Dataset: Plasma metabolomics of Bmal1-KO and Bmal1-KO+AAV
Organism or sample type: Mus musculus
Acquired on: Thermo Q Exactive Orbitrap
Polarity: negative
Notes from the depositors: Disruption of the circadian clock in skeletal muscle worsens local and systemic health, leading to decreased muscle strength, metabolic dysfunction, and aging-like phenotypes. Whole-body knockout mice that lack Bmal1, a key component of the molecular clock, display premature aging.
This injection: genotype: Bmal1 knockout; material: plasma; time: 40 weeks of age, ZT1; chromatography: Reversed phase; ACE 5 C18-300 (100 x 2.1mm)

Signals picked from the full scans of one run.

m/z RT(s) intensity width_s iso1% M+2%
177.040 46 2.3e6 4 9 -
155.011 46 1.5e6 2 - -
262.975 46 1.3e6 2 - -
182.834 46 1.3e6 3 - -
197.022 46 2.7e6 2 - -
197.940 46 2.2e6 2 - -
199.936 46 9.6e5 2 - -
215.033 46 1.2e9 4 7 33
218.032 46 2.7e7 3 20 1
195.051 46 8.6e6 3 7 -
132.030 46 8.3e6 3 5 -
366.108 46 4.9e6 3 - -
260.979 46 4.2e6 3 - -
223.045 46 3.7e6 3 - -
258.982 46 2.6e6 4 - -
170.855 46 2.2e6 3 - -
78.918 46 1.4e6 4 - -
184.831 46 1.4e6 3 - -
147.030 46 1.2e6 4 - -
117.019 46 1.0e6 2 - -
159.030 46 1.0e6 3 - -
124.991 47 9.8e6 3 2 4
193.035 47 2.7e6 2 - -
82.971 47 2.5e6 4 - -
189.989 47 1.6e6 2 - -
211.972 47 1.2e6 2 - -
80.974 47 5.0e6 4 - -
80.916 47 1.3e6 4 - -
367.105 47 2.1e7 3 13 4
337.124 47 9.9e5 2 - -
152.996 47 2.5e6 4 - -
242.052 47 1.1e6 3 - -
241.030 48 9.4e5 3 - -
165.040 48 2.9e6 4 - -
146.046 48 2.8e6 3 5 -
157.062 48 1.4e6 3 - -
257.054 48 1.1e6 3 - -
292.072 48 5.1e6 3 10 35
91.003 48 1.5e6 1 - -
88.988 48 2.6e6 4 - -
242.079 48 2.2e6 3 11 -
163.025 48 1.9e6 5 - -
131.082 49 3.2e6 2 5 -
139.984 49 2.3e6 2 - -
210.065 49 2.3e6 2 - -
261.026 49 1.8e6 4 - -
283.007 49 1.2e6 4 - -
119.947 49 1.0e6 2 - -
203.067 49 4.0e7 4 7 1
174.088 49 1.8e7 2 6 -
256.059 49 1.7e6 6 - -
233.077 49 1.1e6 4 10 -
135.030 49 1.8e7 3 4 1
232.047 49 2.7e6 3 - -
161.009 50 4.4e6 3 6 -
195.811 50 1.0e6 4 - -
126.905 50 4.1e7 2 - -
214.997 50 7.1e6 2 6 33
196.986 50 1.5e6 2 6 37
142.998 50 1.4e6 2 7 -
185.022 50 1.3e6 3 - -
72.992 50 1.2e6 3 - -
306.968 50 1.0e6 2 - -
99.008 50 1.0e6 3 - -
100.004 50 1.4e6 3 - -
197.808 50 1.3e6 4 - -
157.037 51 5.7e7 3 4 1
193.013 51 6.0e6 3 4 35
160.842 51 1.1e6 3 - -
162.839 51 9.8e5 2 - -
159.077 51 2.4e6 3 7 -
114.031 51 1.5e6 3 - -
171.077 51 1.1e6 3 8 -
272.954 51 1.0e6 3 - -
191.020 52 1.2e7 3 7 -
129.019 52 9.0e6 3 - -
153.031 52 9.8e5 3 7 -
199.038 52 5.0e7 3 7 33
105.019 53 6.7e6 3 4 -
209.067 53 4.6e6 3 8 -
393.005 54 1.7e6 2 12 33
351.021 54 3.2e6 2 11 8
408.979 54 1.4e6 2 14 41
357.029 54 1.0e6 2 10 -
335.047 54 7.1e6 3 11 2
75.008 54 1.6e6 3 - -
269.054 55 2.2e6 2 8 30
329.039 55 5.3e6 14 - -
149.045 55 4.6e6 6 6 1
649.119 55 9.9e5 3 26 -
261.073 55 5.8e6 6 11 2
295.007 56 9.5e5 2 - -
217.082 56 1.0e7 3 - -
627.137 56 2.5e6 12 28 -
207.014 56 1.6e6 5 9 -
253.023 56 1.5e6 4 11 -
643.111 56 1.4e6 12 24 15
313.065 56 2.3e7 13 11 -
567.094 56 1.5e6 3 - -
273.025 56 1.0e6 3 - -
237.049 56 8.5e6 4 9 2
551.121 56 2.7e6 3 20 -
475.106 56 1.2e6 2 19 -
88.988 56 4.0e6 24 - -
247.093 56 1.6e6 9 - -
529.139 57 2.8e6 4 - -
469.097 57 1.3e6 2 20 -
226.082 57 9.6e5 2 - -
215.067 57 1.8e8 3 9 1
453.124 57 4.0e6 2 22 5
431.142 57 2.9e6 2 19 -
130.062 57 2.7e6 3 8 -
88.040 57 1.6e6 4 - -
273.073 57 1.2e6 5 - -
291.083 57 6.2e8 7 12 2
315.041 57 1.4e7 4 11 3
343.994 57 9.4e6 4 14 3
290.562 57 1.0e6 1 - -
201.088 58 9.7e5 8 12 -
583.174 58 2.1e6 8 24 -
335.047 59 9.5e6 5 11 3
352.996 60 1.4e6 4 14 55
132.030 60 4.9e6 3 5 -
163.025 60 1.7e6 6 - -
452.187 60 1.4e6 3 18 -
119.035 60 2.8e7 3 5 1
226.996 60 1.8e6 2 8 29
91.003 61 2.8e6 14 - -
87.008 61 1.4e7 6 4 -
166.018 61 1.4e7 3 4 5
458.108 61 3.9e6 2 15 8
621.129 61 2.5e6 10 27 13
605.155 62 1.0e7 10 24 -
919.227 62 1.0e6 8 41 -
389.050 62 1.6e6 9 16 -
173.093 62 1.5e6 4 - -
102.019 62 4.9e6 3 4 -
196.028 64 4.5e6 3 5 5
231.941 65 9.3e5 3 - -
351.021 65 1.4e6 8 12 -
173.057 65 1.2e6 3 7 -
144.030 66 1.3e6 6 6 -
115.004 67 6.7e6 5 5 -
133.014 67 6.5e7 5 4 1
190.973 67 1.3e6 3 - -
146.046 70 3.8e6 3 6 -
92.928 70 1.1e6 9 - -
124.991 70 1.5e6 3 4 5
160.025 70 5.2e7 5 6 1
116.035 70 4.1e6 5 4 -
196.073 70 1.7e6 3 11 -
102.956 70 1.1e6 11 - -
191.020 71 4.1e6 3 8 2
125.018 71 9.4e6 3 - -
228.081 71 7.6e6 3 12 4
116.072 71 5.1e6 4 6 -
264.058 71 3.0e6 3 10 36
169.007 71 1.8e6 3 6 4
184.059 71 1.3e6 4 7 -
286.040 71 9.8e5 3 11 36
152.986 72 1.2e6 3 - -
112.985 72 5.3e7 3 2 -
163.061 72 1.2e6 3 7 -
119.035 72 7.4e6 3 4 1
103.003 73 2.1e6 3 4 -
155.010 75 7.1e6 3 6 -
146.983 75 4.5e6 2 3 33
111.020 75 3.4e6 3 - -
187.042 76 1.1e7 5 7 -
116.035 76 9.5e6 4 6 -
203.103 76 3.7e6 2 10 -
146.082 76 2.0e6 4 5 -
125.001 76 9.5e5 5 - -
89.024 77 1.0e9 5 3 1
175.024 77 4.6e6 5 7 -
87.008 77 4.1e6 5 - -
217.012 77 2.9e6 7 - -
96.960 77 1.2e6 44 - -
228.048 77 1.2e6 4 - -
186.045 77 3.0e6 5 - -
201.038 78 2.4e7 8 - -
88.938 79 1.2e6 1 - -
215.032 79 6.0e6 1 - -
269.087 79 6.0e6 6 11 -
217.029 79 1.8e6 1 - -
202.041 79 1.8e6 7 - -
148.980 79 1.6e6 8 - -
131.046 80 3.2e6 2 5 -
88.040 80 9.9e5 3 - -
224.023 80 1.8e6 2 9 -
88.988 80 3.1e6 6 - -
217.083 81 1.0e6 2 9 -
145.014 81 1.9e7 7 6 -
278.124 81 2.4e6 2 12 -
116.071 81 1.3e6 3 - -
101.024 81 4.1e6 7 - -
257.028 81 1.6e6 8 10 -
174.040 83 2.7e6 4 7 1
254.981 83 1.9e7 4 7 1
187.109 84 1.6e6 3 9 -
187.072 85 5.5e6 3 8 1
88.988 85 3.2e6 3 - -
157.012 86 3.3e6 31 - -
146.046 87 9.7e5 5 6 -
201.051 88 2.9e6 4 8 -
171.041 88 1.5e7 4 7 1
127.051 88 9.9e5 4 6 -
161.020 88 1.5e6 8 5 4
229.083 88 1.4e6 4 10 -
215.033 89 3.0e6 3 - -
217.029 89 9.7e5 3 7 -
111.020 89 1.7e7 3 4 -
260.057 89 2.0e6 4 - -
180.033 89 1.1e6 2 7 5
281.054 90 6.2e6 2 11 39
220.028 90 1.4e6 2 16 4
148.044 90 2.8e7 3 6 5
216.031 90 2.6e6 4 - -
133.051 90 2.3e6 3 6 1
394.128 90 1.5e6 2 17 4
335.109 90 1.0e6 3 16 4
245.077 91 2.0e6 3 10 2
145.014 91 6.6e6 3 6 -
175.072 91 4.1e6 3 7 1
174.060 92 1.1e6 5 - -
173.056 93 1.8e7 6 - -
174.041 93 1.5e6 4 7 1
243.062 95 1.5e7 4 10 -
147.030 99 5.4e6 3 5 1
113.024 100 1.1e6 4 6 -
133.050 100 4.5e6 4 5 1
144.078 103 9.3e5 3 6 1
173.056 103 4.9e6 4 7 1
242.078 103 4.3e6 3 10 1
146.046 103 1.6e6 4 5 -
288.083 104 1.5e6 3 12 -
215.033 104 1.5e6 1 - -
129.019 105 3.0e6 4 5 1
346.055 105 1.5e6 3 12 2
215.033 106 2.5e6 1 - -
116.035 109 1.1e7 4 5 1
184.022 109 1.0e6 4 6 1
228.049 110 9.9e5 5 - -
160.061 112 2.0e6 4 7 1
103.040 112 1.4e6 3 5 1
196.022 115 2.1e6 3 6 1
128.035 116 3.9e7 3 5 1
318.045 116 1.5e6 2 12 2
253.093 116 9.4e5 3 11 -
167.021 118 1.5e8 4 6 1
335.049 118 5.5e7 3 12 2
357.031 118 8.6e6 4 12 2
168.018 118 1.8e6 4 - -
235.008 119 2.0e6 6 6 -
116.035 120 4.4e6 4 5 1
191.019 121 1.5e7 4 7 1
201.051 121 2.9e6 5 8 1
151.007 124 5.9e6 3 4 5
130.051 125 1.9e6 6 5 1
115.004 131 7.9e6 4 5 1
182.991 131 9.7e5 4 6 1
160.842 131 9.3e5 4 - -
229.046 132 2.6e6 6 8 1
229.069 135 8.0e6 3 9 1
103.040 136 8.8e7 4 5 1
171.027 136 7.9e6 6 6 -
231.045 136 9.2e5 3 - -
547.329 138 9.3e5 4 28 5
130.087 138 1.1e7 4 6 -
198.074 139 2.9e6 5 8 1
159.030 140 1.0e6 25 - -
188.056 141 2.1e6 4 8 1
133.050 141 1.4e6 3 6 1
130.051 142 8.1e6 4 5 1
229.069 143 1.8e6 3 9 1
121.044 144 1.1e7 3 5 1
147.030 144 1.2e6 4 6 -
103.040 144 5.0e7 4 - -
88.988 145 4.2e6 271 2 -
99.008 146 1.6e6 4 4 -
117.019 146 1.2e8 4 5 1
73.029 146 4.0e6 5 4 -
257.027 146 9.2e6 4 10 2
185.006 147 1.2e6 5 - -
243.048 148 2.5e6 7 10 -
104.043 149 2.3e6 4 - -
181.036 149 1.1e6 3 7 -
229.069 150 3.3e6 3 9 2
171.027 150 4.2e6 4 6 1
190.017 153 1.0e6 3 9 4
253.044 154 4.1e6 6 9 -
141.067 154 1.9e6 4 7 2
185.056 154 7.6e7 4 8 -
371.120 154 3.2e6 3 16 3
393.102 154 1.1e6 4 - -
130.087 157 1.5e7 8 6 -
219.989 157 9.2e5 3 5 4
173.009 158 1.8e6 4 6 1
129.019 158 1.0e6 6 - -
198.074 158 3.9e6 9 - -
189.040 160 1.2e7 5 8 1
215.033 161 1.2e6 1 - -
215.033 163 1.1e6 1 - -
188.002 166 3.9e6 4 6 4
174.956 180 1.2e6 50 - -
279.039 181 3.0e6 5 10 31
311.049 181 1.8e6 5 12 -
243.062 181 2.6e7 5 10 2
289.067 181 1.0e7 5 11 1
333.093 181 2.7e6 5 14 3
285.061 187 1.4e6 5 13 2
292.140 189 9.8e5 6 14 -
215.032 190 1.2e6 1 - -
92.928 190 9.9e5 1 - -
161.045 190 2.3e6 6 7 -
115.040 193 4.9e6 11 6 1
186.086 211 5.3e6 5 - -
389.142 211 1.2e6 6 14 3
180.066 211 8.1e7 5 10 1
383.122 211 1.0e7 6 21 3
248.054 211 4.4e6 9 - -
361.140 211 1.2e6 4 19 -
147.066 215 1.0e6 6 7 -
145.050 215 1.2e6 6 8 -
145.050 240 3.3e6 6 7 1
117.056 259 2.3e6 6 5 1
144.066 272 5.2e6 7 7 -
157.012 277 1.1e6 34 5 -
142.051 283 1.6e6 6 7 -
273.072 284 3.2e6 7 12 2
227.067 284 3.2e6 7 10 1
131.035 298 2.1e6 6 6 -
117.056 313 4.9e6 6 6 1
215.033 324 2.0e6 1 - -
117.056 337 1.1e6 7 - -
182.046 349 3.5e6 5 9 -
117.056 354 1.4e6 9 - -
245.114 360 1.0e6 3 11 1
92.928 360 1.1e6 1 - -
215.033 360 9.9e5 1 - -
324.072 364 2.3e6 3 16 3
117.056 369 2.0e7 4 6 1
185.043 369 2.3e6 5 7 1
257.100 369 1.4e6 3 11 2
215.033 369 1.4e6 1 7 32
176.038 371 2.2e6 3 8 4
328.045 371 1.1e6 2 12 2
131.035 373 2.2e6 5 5 1
215.033 375 2.3e6 1 - -
277.086 375 9.5e5 3 11 4
170.091 376 7.4e6 3 3 -
164.072 376 1.1e8 4 - -
147.045 376 1.7e6 4 10 -
215.033 376 2.5e6 1 - -
344.134 376 1.4e6 1 - -
179.056 376 1.4e6 1 5 -
92.928 376 1.3e6 1 - -
232.059 377 1.2e7 5 11 1
683.266 377 1.2e6 4 40 12
165.075 377 1.1e7 4 5 -
351.132 377 2.0e6 4 - -
347.098 381 4.7e6 3 16 3
337.069 381 9.2e5 3 15 31
340.103 383 3.1e6 3 17 3
283.068 395 9.8e5 2 11 -
287.088 400 7.4e6 2 12 2
241.083 400 5.6e6 2 11 1
277.059 400 1.6e6 3 12 32
218.103 400 2.0e7 2 10 1
286.091 400 1.9e6 3 - -
182.046 401 1.7e6 2 8 1
188.986 409 1.3e7 6 6 4
179.035 414 2.3e6 13 10 1
129.056 415 2.5e7 5 6 1
197.043 415 1.8e6 5 - -
152.035 415 1.5e6 3 8 1
309.109 423 1.5e6 3 15 2
232.976 426 9.2e5 3 8 4
156.067 426 3.1e6 3 8 -
226.069 426 2.5e6 3 9 1
158.082 427 2.6e7 3 8 1
217.029 428 2.1e6 3 6 4
145.050 429 2.1e6 3 6 1
261.007 434 1.6e6 3 10 4
172.991 436 1.0e8 4 6 4
368.971 436 3.5e6 3 15 8
240.978 436 2.2e6 5 8 1
93.034 436 1.2e6 4 - -
259.129 436 9.5e5 2 12 3
156.067 437 2.0e6 3 7 -
357.082 437 1.9e6 2 16 3
190.054 444 4.4e6 3 8 4
253.083 445 1.1e6 2 12 -
158.082 445 3.7e6 3 8 1
246.991 447 9.6e5 4 9 4
259.129 448 6.8e6 2 12 2
281.112 448 1.0e6 2 11 2
324.072 451 1.1e6 2 16 2
197.043 452 2.6e6 5 8 -
129.056 452 3.3e7 4 6 1
